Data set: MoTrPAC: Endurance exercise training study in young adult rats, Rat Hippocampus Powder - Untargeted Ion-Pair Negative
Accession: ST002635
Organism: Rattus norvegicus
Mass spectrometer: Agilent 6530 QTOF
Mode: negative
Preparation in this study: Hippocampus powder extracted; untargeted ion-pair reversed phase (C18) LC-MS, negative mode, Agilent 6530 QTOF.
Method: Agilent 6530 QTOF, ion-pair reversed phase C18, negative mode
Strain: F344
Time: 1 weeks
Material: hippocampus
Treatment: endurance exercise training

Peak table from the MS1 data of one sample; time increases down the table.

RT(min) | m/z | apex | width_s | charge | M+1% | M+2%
16.93 | 935.549 | 1.4e3 | 41 | - | - | -
16.93 | 63.993 | 1.3e3 | 10 | - | - | -
16.93 | 638.985 | 1.2e3 | 20 | - | - | -
16.93 | 484.277 | 1.2e3 | 15 | - | - | -
16.93 | 834.585 | 1.1e3 | 17 | - | - | -
16.95 | 1018.014 | 4.4e3 | 8 | 2 | 90 | -
16.95 | 903.464 | 2.5e3 | 9 | 2 | 71 | -
16.95 | 850.536 | 1.6e3 | 17 | - | - | -
16.95 | 763.581 | 1.4e3 | 10 | - | - | -
16.95 | 846.550 | 1.3e3 | 29 | - | - | -
16.95 | 888.575 | 1.3e3 | 7 | - | - | -
16.97 | 880.516 | 1.7e3 | 20 | - | - | -
16.97 | 814.524 | 1.2e3 | 19 | - | - | -
16.97 | 1060.500 | 1.2e3 | 10 | 2 | 102 | -
16.97 | 1095.013 | 1.1e3 | 11 | - | - | -
16.98 | 830.520 | 1.5e3 | 54 | 1 | 60 | -
16.98 | 847.568 | 1.4e3 | 11 | - | - | -
16.98 | 743.644 | 1.1e3 | 27 | - | - | -
17.00 | 425.276 | 3.1e3 | 14 | 1 | 46 | 42
17.00 | 639.402 | 1.6e3 | 7 | - | - | -
17.00 | 825.612 | 1.4e3 | 11 | - | - | -
17.00 | 536.227 | 1.2e3 | 13 | - | - | -
17.00 | 856.555 | 1.2e3 | 11 | - | - | -
17.01 | 529.274 | 4.6e3 | 11 | 1 | 32 | -
17.01 | 359.296 | 2.8e3 | 6 | - | - | -
17.01 | 734.505 | 2.1e3 | 9 | - | - | -
17.01 | 538.198 | 1.9e3 | 10 | - | - | -
17.01 | 620.200 | 1.8e3 | 10 | - | - | -
17.01 | 874.781 | 1.3e3 | 6 | - | - | -
17.01 | 1042.845 | 1.3e3 | 6 | - | - | -
17.01 | 775.590 | 1.1e3 | 29 | - | - | -
17.03 | 895.771 | 4.1e3 | 7 | 1 | 52 | -
17.03 | 1011.858 | 4.1e3 | 13 | 1 | 80 | 57
17.03 | 756.499 | 3.4e3 | 7 | 1 | 61 | -
17.03 | 428.252 | 3.0e3 | 13 | 1 | 40 | -
17.03 | 465.176 | 2.7e3 | 7 | 1 | 30 | -
17.03 | 652.504 | 2.5e3 | 10 | 1 | 67 | 37
17.03 | 614.252 | 2.3e3 | 11 | - | - | -
17.03 | 431.226 | 2.2e3 | 12 | 1 | 38 | -
17.03 | 753.524 | 2.1e3 | 7 | - | - | -
17.03 | 731.535 | 1.9e3 | 6 | 1 | 53 | -
17.03 | 611.277 | 1.6e3 | 9 | 1 | 48 | -
17.03 | 873.777 | 1.5e3 | 8 | - | - | -
17.03 | 977.775 | 1.3e3 | 6 | - | - | -
17.03 | 836.530 | 1.1e3 | 14 | - | - | -
17.03 | 859.525 | 1.1e3 | 8 | - | - | -
17.05 | 649.526 | 4.3e3 | 8 | 1 | 62 | 39
17.05 | 613.560 | 4.1e3 | 9 | 1 | 47 | -
17.05 | 535.223 | 4.0e3 | 10 | - | - | -
17.05 | 1029.875 | 3.5e3 | 15 | 1 | 103 | 51
17.05 | 510.255 | 2.1e3 | 14 | 1 | 50 | 44
17.05 | 507.280 | 2.1e3 | 12 | - | - | -
17.05 | 281.249 | 1.7e3 | 12 | - | - | -
17.05 | 889.526 | 1.5e3 | 21 | - | - | -
17.05 | 985.831 | 1.3e3 | 15 | - | - | -
17.05 | 962.538 | 1.1e3 | 25 | - | - | -
17.05 | 759.471 | 1.1e3 | 7 | - | - | -
17.06 | 617.226 | 2.2e3 | 11 | - | - | -
17.06 | 796.558 | 1.7e3 | 11 | - | - | -
17.06 | 1069.599 | 1.4e3 | 6 | 2 | 100 | -
17.06 | 513.229 | 1.4e3 | 14 | - | - | -
17.08 | 734.511 | 1.4e3 | 10 | - | - | -
17.08 | 836.516 | 1.2e3 | 18 | - | - | -
17.10 | 958.964 | 2.3e3 | 8 | 2 | 115 | -
17.10 | 918.479 | 2.1e3 | 13 | - | - | -
17.10 | 937.480 | 2.0e3 | 13 | 2 | 87 | -
17.10 | 835.525 | 1.7e3 | 12 | - | - | -
17.10 | 572.314 | 1.6e3 | 8 | - | - | -
17.10 | 832.548 | 1.4e3 | 8 | - | - | -
17.10 | 454.223 | 1.4e3 | 10 | - | - | -
17.10 | 890.526 | 1.4e3 | 9 | - | - | -
17.11 | 957.472 | 1.7e3 | 10 | 1 | 70 | -
17.11 | 1064.827 | 1.3e3 | 10 | - | - | -
17.11 | 826.504 | 1.2e3 | 5 | - | - | -
17.11 | 763.538 | 1.2e3 | 10 | - | - | -
17.11 | 812.511 | 1.1e3 | 10 | - | - | -
17.13 | 564.345 | 4.1e3 | 7 | 1 | 49 | -
17.13 | 947.971 | 2.2e3 | 12 | 2 | 127 | -
17.13 | 820.554 | 1.8e3 | 23 | - | - | -
17.13 | 615.535 | 1.8e3 | 5 | 1 | 48 | -
17.13 | 927.464 | 1.3e3 | 10 | 2 | 75 | -
17.15 | 391.283 | 1.7e3 | 9 | - | - | -
17.15 | 820.629 | 1.7e3 | 22 | - | - | -
17.15 | 977.910 | 1.4e3 | 9 | 1 | 79 | -
17.15 | 763.588 | 1.2e3 | 7 | - | - | -
17.16 | 394.258 | 2.1e3 | 9 | - | - | -
17.18 | 1105.036 | 4.7e3 | 10 | 2 | 111 | -
17.18 | 957.627 | 1.8e3 | 12 | - | - | -
17.18 | 713.625 | 1.4e3 | 10 | - | - | -
17.18 | 856.567 | 1.3e3 | 8 | - | - | -
17.20 | 1115.017 | 1.9e3 | 11 | 2 | 117 | -
17.20 | 1157.512 | 1.1e3 | 10 | 2 | 78 | -
17.21 | 1137.512 | 4.0e3 | 12 | 2 | 127 | -
17.21 | 1180.001 | 2.5e3 | 9 | 2 | 95 | -
17.21 | 794.580 | 2.4e3 | 6 | - | - | -
17.21 | 447.334 | 2.3e3 | 3 | - | - | -
17.23 | 446.331 | 4.2e3 | 7 | - | - | -
17.23 | 882.518 | 1.3e3 | 8 | - | - | -
17.23 | 955.655 | 1.3e3 | 23 | - | - | -
17.25 | 409.311 | 3.5e3 | 7 | 1 | 35 | -
17.25 | 858.542 | 1.4e3 | 6 | - | - | -
17.25 | 810.498 | 1.2e3 | 17 | - | - | -
17.25 | 945.572 | 1.2e3 | 10 | - | - | -
17.26 | 958.620 | 2.0e3 | 31 | - | - | -
17.26 | 850.549 | 1.3e3 | 11 | - | - | -
17.26 | 874.574 | 1.3e3 | 19 | - | - | -
17.30 | 472.347 | 3.2e3 | 8 | 1 | 37 | -
17.30 | 707.553 | 1.9e3 | 21 | - | - | -
17.31 | 954.653 | 1.7e3 | 35 | - | - | -
17.31 | 1087.525 | 1.5e3 | 15 | - | - | -
17.31 | 836.616 | 1.2e3 | 10 | - | - | -
17.31 | 860.564 | 1.1e3 | 20 | - | - | -
17.33 | 957.970 | 4.0e3 | 3 | - | - | -
17.33 | 1062.019 | 3.9e3 | 6 | - | - | -
17.33 | 863.488 | 2.8e3 | 9 | - | - | -
17.33 | 846.560 | 1.9e3 | 18 | - | - | -
17.33 | 143.992 | 1.9e3 | 18 | - | - | -
17.33 | 805.981 | 1.3e3 | 13 | - | - | -
17.33 | 738.506 | 1.3e3 | 34 | - | - | -
17.35 | 1076.532 | 2.8e3 | 21 | - | - | -
17.35 | 775.598 | 1.4e3 | 9 | - | - | -
17.35 | 733.547 | 1.2e3 | 41 | - | - | -
17.35 | 815.533 | 1.2e3 | 30 | - | - | -
17.35 | 889.579 | 1.1e3 | 6 | - | - | -
17.36 | 819.629 | 2.6e3 | 11 | - | - | -
17.36 | 863.567 | 1.7e3 | 12 | - | - | -
17.36 | 1068.244 | 1.1e3 | 6 | - | - | -
17.36 | 797.558 | 1.1e3 | 12 | - | - | -
17.40 | 428.326 | 1.2e3 | 10 | - | - | -
17.41 | 856.567 | 1.9e3 | 14 | - | - | -
17.41 | 812.510 | 1.5e3 | 10 | - | - | -
17.41 | 907.538 | 1.5e3 | 5 | - | - | -
17.41 | 832.661 | 1.1e3 | 16 | - | - | -
17.43 | 747.616 | 1.9e3 | 26 | - | - | -
17.43 | 854.565 | 1.7e3 | 12 | - | - | -
17.43 | 879.521 | 1.5e3 | 6 | - | - | -
17.45 | 745.605 | 2.1e3 | 21 | - | - | -
17.45 | 494.331 | 1.8e3 | 6 | - | - | -
